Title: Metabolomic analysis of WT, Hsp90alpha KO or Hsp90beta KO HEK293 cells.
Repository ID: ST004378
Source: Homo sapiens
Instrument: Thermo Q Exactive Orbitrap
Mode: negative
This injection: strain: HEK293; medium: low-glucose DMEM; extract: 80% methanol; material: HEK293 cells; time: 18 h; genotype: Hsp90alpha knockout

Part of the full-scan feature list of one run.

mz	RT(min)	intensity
138.020	0.77	2.6e6
112.986	0.91	9.2e5
138.020	1.67	2.7e6
417.322	1.82	4.9e6
389.291	1.84	2.1e6
265.148	1.88	5.5e5
283.264	1.94	7.3e6
281.249	1.94	4.8e5
255.233	1.98	1.7e7
138.020	1.98	2.8e6
227.202	2.04	4.6e5
257.176	2.10	1.9e6
138.020	2.45	2.7e6
150.002	2.63	4.3e5
143.108	2.81	1.1e6
138.020	3.05	2.8e6
138.020	3.27	2.7e6
129.056	3.36	7.7e6
138.020	3.72	2.7e6
168.066	3.82	5.0e6
169.070	3.89	4.6e5
128.035	4.00	3.7e6
115.040	4.22	1.6e6
111.020	4.39	1.0e6
138.020	4.57	2.7e6
190.054	4.92	1.7e6
112.052	5.47	2.6e6
138.020	5.51	2.7e6
128.035	5.70	3.2e6
73.029	5.74	6.8e5
85.029	5.76	1.7e6
85.029	5.87	2.4e6
281.054	5.89	6.5e5
245.078	5.91	9.8e5
141.017	6.13	4.0e6
195.043	6.43	1.8e6
192.034	6.43	1.8e6
115.040	6.43	6.2e5
147.045	6.43	5.9e5
246.075	6.47	1.3e6
351.132	6.47	4.5e5
164.071	6.49	4.7e7
147.045	6.49	7.3e5
121.029	6.49	5.2e5
90.019	6.57	6.2e5
128.035	6.61	3.4e6
115.040	6.61	5.7e5
121.030	6.63	5.0e5
112.986	6.65	1.2e6
87.009	6.67	1.8e6
90.019	6.67	1.1e6
132.012	6.69	7.6e5
129.056	6.69	6.7e5
130.092	6.71	7.7e5
89.024	6.73	1.3e6
130.082	6.73	5.5e5
283.164	6.73	5.0e5
212.090	6.75	1.5e6
130.083	6.75	5.9e5
130.082	6.77	6.4e5
141.017	6.79	3.8e6
132.012	6.79	2.0e6
141.017	6.85	3.9e6
128.035	6.85	3.4e6
176.093	6.88	6.5e5
75.009	6.88	4.6e5
112.986	6.94	1.2e6
129.056	6.94	6.9e5
300.106	6.96	1.6e6
459.196	6.98	7.3e5
121.030	6.98	5.0e5
218.103	7.00	3.9e7
437.214	7.00	4.2e6
254.080	7.00	1.8e6
276.062	7.00	5.8e5
130.051	7.00	5.5e5
281.099	7.02	1.0e6
115.040	7.02	6.0e5
130.091	7.02	5.7e5
144.030	7.04	4.4e5
288.076	7.06	4.9e5
130.087	7.08	1.1e8
131.090	7.08	7.0e6
130.082	7.12	6.5e5
128.035	7.14	3.4e6
88.040	7.14	4.9e5
130.051	7.16	4.0e6
181.072	7.22	7.5e5
121.030	7.24	5.4e5
166.018	7.26	7.1e5
148.044	7.34	2.3e6
148.044	7.41	1.4e7
181.051	7.41	8.8e5
203.082	7.45	7.8e6
285.085	7.45	7.9e5
148.044	7.51	2.3e7
149.047	7.51	1.3e6
230.047	7.51	1.1e6
160.061	7.61	3.2e6
243.062	7.63	2.1e6
89.024	7.68	1.9e7
89.024	7.72	5.5e7
92.034	7.74	5.2e7
91.031	7.74	2.0e6
92.031	7.78	4.3e5
204.048	7.80	9.7e5
201.038	7.80	7.6e5
89.024	7.82	9.2e7
92.034	7.82	7.0e7
103.040	7.82	5.0e5
89.024	7.85	8.8e7
171.027	7.85	9.1e5
87.009	7.85	6.8e5
174.037	7.85	6.5e5
92.037	7.89	1.1e6
92.038	7.89	5.1e5
89.027	7.91	6.7e5
103.040	7.91	5.6e5
117.075	7.91	5.1e5
146.046	7.95	1.0e6
121.029	7.97	6.4e5
101.024	8.01	6.3e5
112.986	8.03	1.3e6
198.075	8.05	7.7e5
116.072	8.07	4.7e7
141.017	8.09	4.6e6
196.059	8.09	5.2e5
129.039	8.11	8.8e5
121.030	8.11	6.0e5
114.056	8.13	2.1e7
151.061	8.17	1.5e6
75.009	8.17	6.7e5
210.038	8.20	1.4e6
185.994	8.20	4.9e5
286.024	8.20	4.3e5
138.020	8.22	3.5e6
128.029	8.22	5.1e5
213.013	8.24	8.8e5
128.039	8.26	5.3e5
355.046	8.26	4.7e5
257.078	8.28	2.0e6
424.067	8.28	8.0e5
128.035	8.30	1.1e8
279.060	8.30	5.2e6
430.084	8.30	1.1e6
151.026	8.32	1.1e6
87.009	8.36	6.3e5
297.070	8.40	1.0e6
128.031	8.40	4.9e5
92.034	8.48	5.3e6
89.024	8.50	1.0e7
289.140	8.50	4.4e5
220.119	8.55	1.5e6
146.082	8.57	5.6e5
121.030	8.59	6.4e5
187.072	8.59	5.0e5
308.099	8.61	1.4e6
87.009	8.61	6.6e5
222.135	8.63	1.5e6
343.187	8.63	5.5e5
464.240	8.65	4.5e5
331.091	8.65	4.4e5
180.067	8.69	2.7e7
179.056	8.69	1.3e6
215.033	8.69	1.2e6
360.130	8.69	4.5e5
383.122	8.71	1.5e6
262.069	8.71	1.5e6
89.024	8.73	6.4e6
326.109	8.73	1.4e6
231.023	8.73	8.1e5
349.102	8.73	7.0e5
146.046	8.75	2.9e7
315.081	8.77	1.1e6
116.035	8.77	1.0e6
74.025	8.77	4.7e5
228.049	8.81	6.7e5
89.024	8.83	5.8e6
201.025	8.85	7.6e5
75.009	8.85	6.4e5
217.003	8.87	2.0e6
157.037	9.00	2.2e6
223.068	9.04	5.1e5
217.048	9.07	1.9e6
219.045	9.07	6.0e5
187.092	9.09	1.1e6
181.072	9.11	4.4e6
383.114	9.22	1.4e6
164.039	9.35	2.5e6
181.029	9.35	5.5e5
246.042	9.37	6.5e5
223.020	9.39	5.1e5
141.017	9.41	5.4e6
221.053	9.45	6.0e6
215.033	9.45	4.5e6
223.050	9.45	1.9e6
248.072	9.45	6.1e5
350.122	9.45	5.0e5
89.024	9.51	4.8e6
88.040	9.51	2.2e6
